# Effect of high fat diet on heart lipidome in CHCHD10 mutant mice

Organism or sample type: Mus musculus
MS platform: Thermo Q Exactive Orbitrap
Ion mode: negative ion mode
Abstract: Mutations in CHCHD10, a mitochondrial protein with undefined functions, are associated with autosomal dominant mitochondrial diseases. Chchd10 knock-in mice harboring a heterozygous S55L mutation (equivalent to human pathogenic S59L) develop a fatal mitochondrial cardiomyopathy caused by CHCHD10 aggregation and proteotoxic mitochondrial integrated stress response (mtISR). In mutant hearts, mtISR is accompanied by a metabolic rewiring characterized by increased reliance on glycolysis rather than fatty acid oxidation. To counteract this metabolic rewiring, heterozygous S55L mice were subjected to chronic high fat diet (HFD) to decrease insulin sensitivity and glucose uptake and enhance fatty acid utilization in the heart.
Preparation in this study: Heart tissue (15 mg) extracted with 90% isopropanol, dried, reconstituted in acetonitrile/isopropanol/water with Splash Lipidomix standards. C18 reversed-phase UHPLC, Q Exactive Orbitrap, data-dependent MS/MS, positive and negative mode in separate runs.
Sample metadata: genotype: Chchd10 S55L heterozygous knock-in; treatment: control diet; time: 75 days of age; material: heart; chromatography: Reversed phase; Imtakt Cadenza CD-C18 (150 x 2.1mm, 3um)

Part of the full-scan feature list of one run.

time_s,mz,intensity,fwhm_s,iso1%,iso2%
1077,1530.0531,2.7e5,8,96,-
1077,219.9013,2.4e5,11,-,-
1077,764.4659,2.3e5,8,-,-
1077,879.2820,2.2e5,9,-,-
1077,879.7094,2.1e5,13,-,-
1079,215.0094,2.5e5,38,-,-
1079,734.5132,2.2e5,11,-,-
1080,955.5522,5.7e5,13,69,-
1080,1574.1158,5.7e5,15,106,52
1080,798.5434,3.6e5,10,-,-
1080,827.5208,1.5e5,8,-,-
1080,219.7759,1.3e5,8,-,-
1080,221.8941,8.0e4,13,-,-
1081,948.5854,6.1e5,14,34,-
1081,647.4653,2.5e5,8,-,-
1081,1008.5498,2.4e5,14,57,-
1081,220.7680,6.2e4,10,-,-
1082,1543.1461,5.9e5,9,87,47
1082,1475.0746,2.5e5,17,61,-
1082,1541.0747,2.2e5,13,74,-
1082,1506.0550,1.7e5,6,107,-
1082,1014.5662,1.5e5,13,-,-
1083,863.6007,3.6e5,13,-,-
1083,1566.0823,1.2e5,7,-,-
1084,1209.7806,1.5e5,10,83,-
1084,845.5660,1.1e5,3,-,-
1084,640.6245,1.1e5,3,-,-
1084,1566.9646,9.4e4,13,-,-
1086,808.5128,3.0e5,14,61,-
1086,1540.0704,2.8e5,13,-,-
1086,1501.0984,2.7e5,14,92,-
1086,231.9313,2.7e5,13,-,-
1086,339.1997,2.5e5,15,-,-
1086,842.5319,1.6e5,9,72,-
1086,1222.7873,1.4e5,8,-,-
1086,815.5042,1.1e5,10,-,-
1086,379.2681,1.1e5,6,-,-
1087,702.5087,4.0e5,10,55,-
1087,699.4973,3.0e5,10,-,-
1087,1466.9716,1.9e5,15,-,-
